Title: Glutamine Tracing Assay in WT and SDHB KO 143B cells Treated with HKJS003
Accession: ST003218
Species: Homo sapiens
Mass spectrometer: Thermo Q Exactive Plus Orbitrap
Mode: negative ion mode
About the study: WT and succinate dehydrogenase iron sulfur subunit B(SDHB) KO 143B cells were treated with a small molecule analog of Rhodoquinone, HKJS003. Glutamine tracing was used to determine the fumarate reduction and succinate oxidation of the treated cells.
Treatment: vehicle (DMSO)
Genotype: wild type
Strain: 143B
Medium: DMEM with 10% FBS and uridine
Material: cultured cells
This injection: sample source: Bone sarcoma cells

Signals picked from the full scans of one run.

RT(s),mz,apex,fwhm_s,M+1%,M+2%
492,229.084,1.5e5,10,-,-
492,151.062,1.4e5,7,-,-
492,204.088,1.4e5,8,-,-
492,240.089,1.4e5,3,-,-
492,244.084,1.3e5,4,-,-
492,226.073,1.3e5,4,-,-
492,252.100,1.2e5,4,-,-
492,98.035,1.2e5,10,-,-
492,267.100,1.0e5,4,-,-
492,111.044,9.8e4,6,-,-
492,213.149,9.2e4,13,-,-
492,227.104,8.9e4,11,-,-
492,266.116,8.9e4,4,-,-
492,239.068,8.7e4,4,-,-
492,130.094,8.7e4,11,-,-
492,282.111,8.6e4,4,-,-
492,251.105,8.4e4,10,-,-
492,141.030,8.0e4,20,-,-
492,226.109,7.3e4,4,-,-
492,245.078,7.0e4,6,-,-
492,312.122,6.8e4,4,-,-
492,227.068,6.8e4,4,-,-
492,313.123,6.8e4,8,-,-
492,226.085,6.7e4,8,-,-
492,238.085,6.6e4,4,-,-
492,294.111,6.5e4,4,-,-
492,254.105,5.5e4,4,-,-
492,347.052,8.9e4,7,-,-
492,501.179,6.5e4,8,-,-
492,528.108,5.5e4,8,-,-
493,114.055,4.2e5,111,-,-
493,383.100,3.4e5,8,12,-
493,152.055,2.9e5,8,-,-
493,286.061,2.5e5,7,-,-
493,164.071,2.0e5,24,-,-
493,124.016,1.6e5,6,-,-
493,382.048,1.5e5,9,31,-
493,196.054,1.5e5,8,-,-
493,447.126,1.4e5,8,-,-
493,340.122,1.4e5,10,-,-
493,273.000,1.1e5,15,-,-
493,209.094,1.1e5,8,-,-
493,364.093,8.2e4,11,-,-
493,305.065,8.1e4,11,-,-
493,288.076,8.0e4,13,-,-
493,499.148,7.5e4,24,-,-
493,210.031,7.4e4,8,-,-
493,278.981,6.2e4,13,-,-
493,464.179,2.7e5,18,-,-
493,464.141,1.5e5,10,-,-
493,466.140,7.8e4,8,-,-
493,492.121,5.4e4,8,-,-
494,131.083,3.8e5,63,-,-
494,219.064,3.1e5,13,-,-
494,222.074,1.9e5,8,-,-
494,150.072,1.7e5,11,-,-
494,382.104,1.3e5,7,-,-
494,326.131,1.1e5,20,-,-
494,105.018,1.1e5,8,-,-
494,221.071,6.6e4,6,-,-
494,347.060,5.8e4,10,-,-
494,339.126,5.2e4,7,-,-
496,87.039,3.8e5,16,-,-
496,146.058,3.2e5,11,-,-
496,221.077,2.4e5,10,19,8
496,133.064,2.3e5,17,-,-
496,664.107,1.9e5,12,-,-
496,112.998,1.2e5,27,-,-
496,286.978,1.0e5,13,-,-
496,115.050,9.3e4,20,-,-
496,221.154,8.6e4,27,-,-
496,81.952,8.5e4,7,-,-
496,335.096,8.3e4,17,-,-
496,392.158,7.9e4,16,-,-
496,251.018,7.8e4,8,-,-
496,227.165,7.7e4,11,-,-
496,311.296,6.2e4,4,-,-
496,364.060,6.2e4,14,-,-
496,665.096,5.7e4,10,-,-
496,285.113,5.5e4,4,-,-
496,322.112,5.3e4,10,-,-
496,283.075,5.3e4,18,-,-
497,89.055,4.0e5,14,-,-
497,108.011,3.0e5,14,-,-
497,277.088,2.8e5,13,-,-
497,97.028,1.4e5,58,-,-
497,155.107,1.2e5,54,-,-
497,164.082,1.2e5,6,-,-
497,257.078,1.2e5,7,-,-
497,315.044,8.8e4,17,-,-
497,93.045,8.7e4,6,-,-
497,321.123,8.6e4,8,-,-
497,297.973,8.4e4,14,-,-
497,220.073,8.0e4,4,-,-
497,362.071,7.7e4,10,-,-
497,304.150,7.0e4,4,-,-
497,246.100,6.9e4,4,-,-
497,327.123,6.7e4,7,-,-
497,486.088,6.4e4,13,-,-
497,234.064,5.3e4,7,-,-
